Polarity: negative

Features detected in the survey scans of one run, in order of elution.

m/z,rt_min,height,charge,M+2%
422.060,5.86,1.2e5,-,-
372.027,5.86,1.1e5,-,-
382.036,5.86,1.1e5,-,-
191.032,5.86,9.0e4,-,-
226.013,5.86,8.4e4,-,-
320.068,5.86,7.1e4,-,-
335.027,5.86,6.3e4,-,-
433.025,5.86,5.9e4,-,-
123.057,5.86,5.8e4,-,-
238.979,5.86,5.7e4,-,-
103.999,5.86,5.6e4,-,-
372.039,5.86,5.4e4,-,-
441.070,5.86,4.9e4,-,-
270.946,5.86,4.9e4,-,-
386.055,5.86,4.7e4,-,-
241.218,5.86,4.3e4,-,-
157.051,5.86,4.2e4,-,-
428.058,5.86,3.6e4,-,-
295.031,5.88,1.4e5,-,-
308.987,5.88,8.2e4,-,-
376.070,5.88,7.0e4,-,-
413.030,5.88,3.9e4,-,-
373.023,5.88,4.4e5,-,-
321.064,5.88,3.4e5,-,-
220.047,5.88,3.1e5,-,-
256.047,5.88,1.4e5,-,-
194.992,5.88,8.4e4,-,-
302.052,5.88,6.7e4,-,-
251.018,5.88,6.5e4,-,-
439.055,5.88,6.3e4,-,-
417.048,5.88,5.7e4,-,-
337.059,5.88,5.1e4,-,-
143.072,5.88,4.7e4,-,-
388.970,5.88,4.7e4,-,-
402.109,5.88,4.5e4,-,-
346.043,5.88,4.5e4,-,-
426.057,5.88,4.4e4,-,-
479.085,5.88,4.3e4,-,-
354.961,5.88,4.3e4,-,-
443.027,5.88,3.9e4,-,-
145.061,5.88,3.7e4,-,-
408.048,5.90,4.1e5,-,-
599.021,5.90,6.6e4,-,-
403.034,5.90,5.0e4,-,-
397.043,5.90,4.9e4,-,-
118.015,5.91,2.5e5,-,-
410.047,5.91,2.3e5,-,-
395.065,5.91,2.1e5,-,-
417.030,5.91,1.7e5,-,-
217.016,5.91,1.5e5,-,-
389.053,5.91,1.4e5,-,-
349.031,5.91,1.4e5,-,-
237.026,5.91,1.3e5,-,-
583.062,5.91,1.2e5,1,-
396.051,5.91,1.1e5,-,-
469.011,5.91,1.0e5,-,-
88.012,5.91,7.6e4,-,-
185.112,5.91,6.1e4,-,-
359.024,5.91,5.9e4,-,-
394.068,5.91,5.6e4,-,-
565.051,5.91,5.6e4,-,-
386.035,5.91,5.2e4,-,-
338.973,5.91,4.8e4,-,-
96.009,5.91,4.5e4,-,-
407.006,5.91,4.5e4,-,-
111.040,5.91,3.9e4,-,-
238.072,5.91,3.8e4,-,-
223.035,5.93,1.3e5,-,-
432.072,5.93,6.0e4,-,-
200.021,5.93,4.5e5,-,-
158.994,5.93,2.2e5,-,-
100.004,5.93,2.1e5,-,-
113.025,5.93,1.0e5,-,-
118.999,5.93,8.6e4,-,-
94.030,5.93,8.4e4,-,-
255.013,5.93,7.2e4,-,-
355.012,5.93,4.6e4,-,-
234.043,5.93,4.4e4,-,-
486.024,5.93,3.8e4,-,-
331.029,5.93,3.7e4,-,-
333.010,5.93,3.6e4,-,-
565.007,5.93,3.6e4,-,-
461.025,5.95,5.6e4,-,-
247.046,5.95,4.0e4,-,-
216.015,5.96,3.9e5,-,-
431.069,5.96,3.8e5,-,-
321.047,5.96,3.3e5,1,-
88.988,5.96,3.1e5,-,-
218.031,5.96,2.9e5,-,-
124.988,5.96,2.9e5,-,-
219.015,5.96,2.7e5,-,-
281.016,5.96,2.5e5,-,-
382.064,5.96,2.5e5,-,-
412.074,5.96,2.0e5,1,-
116.983,5.96,1.9e5,-,-
113.991,5.96,1.8e5,-,-
411.042,5.96,1.8e5,-,-
418.044,5.96,1.8e5,1,-
293.052,5.96,1.6e5,-,-
369.008,5.96,1.6e5,-,-
399.043,5.96,1.3e5,1,-
275.041,5.96,1.3e5,-,-
250.057,5.96,1.1e5,-,-
156.031,5.96,1.1e5,-,-
435.040,5.96,1.1e5,-,-
437.039,5.96,1.1e5,1,-
207.015,5.96,1.0e5,-,-
336.034,5.96,9.0e4,-,-
152.036,5.96,8.5e4,-,-
406.044,5.96,8.3e4,-,-
130.051,5.96,7.3e4,-,-
204.086,5.96,6.0e4,-,-
179.020,5.96,5.6e4,-,-
232.047,5.96,4.9e4,-,-
367.070,5.96,4.8e4,-,-
264.161,5.96,4.7e4,-,-
164.057,5.96,4.2e4,-,-
436.056,5.96,3.7e4,-,-
272.944,5.96,3.7e4,-,-
487.021,5.98,8.0e4,-,-
419.069,6.00,2.7e5,-,-
403.063,6.00,5.6e4,-,-
203.083,6.00,3.9e5,-,-
427.055,6.00,1.9e5,-,-
235.035,6.00,1.6e5,-,-
287.005,6.00,1.3e5,-,-
407.029,6.00,1.2e5,1,-
289.038,6.00,1.2e5,-,-
171.030,6.00,1.1e5,-,-
214.120,6.00,1.0e5,-,-
410.059,6.00,9.0e4,-,-
384.098,6.00,7.9e4,-,-
235.027,6.00,6.6e4,-,-
233.019,6.00,5.8e4,-,-
497.079,6.00,4.7e4,-,-
361.040,6.00,4.5e4,-,-
396.069,6.00,4.3e4,-,-
443.014,6.00,4.3e4,-,-
417.061,6.00,3.9e4,-,-
270.946,6.00,3.7e4,-,-
129.014,6.03,2.3e5,-,-
191.011,6.03,2.0e5,-,-
210.034,6.03,1.6e5,-,-
381.080,6.03,1.5e5,-,-
86.033,6.03,1.4e5,-,-
209.067,6.03,1.0e5,-,-
313.005,6.03,7.8e4,-,-
84.017,6.03,7.0e4,-,-
512.090,6.03,6.9e4,-,-
101.061,6.03,6.6e4,-,-
436.043,6.03,5.4e4,-,-
72.017,6.03,5.3e4,-,-
420.072,6.03,4.5e4,-,-
131.026,6.03,4.4e4,-,-
221.020,6.03,4.1e4,-,-
352.090,6.03,3.8e4,-,-
99.035,6.03,3.7e4,-,-
282.019,6.03,3.7e4,-,-
421.079,6.03,3.6e4,-,-
557.066,6.05,7.0e4,-,-
173.069,6.05,6.2e4,-,-
441.016,6.05,4.7e4,-,-
216.020,6.05,4.6e4,-,-
400.074,6.05,4.4e4,-,-
233.124,6.05,3.9e4,-,-
422.100,6.05,3.8e4,-,-
320.035,6.05,3.6e4,-,-
429.053,6.07,9.4e4,-,-
305.052,6.08,8.5e4,-,-
192.040,6.08,6.2e4,-,-
122.025,6.08,4.9e4,-,-
325.019,6.08,4.3e4,-,-
191.029,6.10,1.5e5,-,-
201.088,6.10,1.3e5,-,-
217.036,6.10,1.3e5,-,-
555.067,6.10,6.1e4,-,-
343.030,6.10,5.5e4,-,-
129.014,6.13,1.4e5,-,-
353.037,6.13,9.5e4,-,-
128.981,6.13,8.9e4,-,-
163.032,6.13,7.2e4,-,-
391.054,6.13,5.9e4,-,-
162.970,6.13,4.9e4,-,-
537.054,6.13,4.8e4,-,-
87.045,6.15,6.7e4,-,-
189.022,6.15,3.7e4,-,-
154.058,6.18,4.9e5,-,-
408.060,6.18,3.1e5,-,-
148.044,6.18,2.4e5,-,-
599.021,6.18,1.5e5,-,-
425.004,6.18,1.1e5,-,-
163.018,6.18,1.0e5,-,-
423.040,6.18,7.5e4,-,-
303.036,6.18,7.4e4,-,-
233.019,6.18,6.3e4,-,-
206.067,6.18,5.6e4,-,-
188.021,6.18,4.8e4,-,-
238.979,6.18,4.3e4,-,-
281.028,6.18,4.2e4,-,-
259.058,6.18,3.9e4,-,-
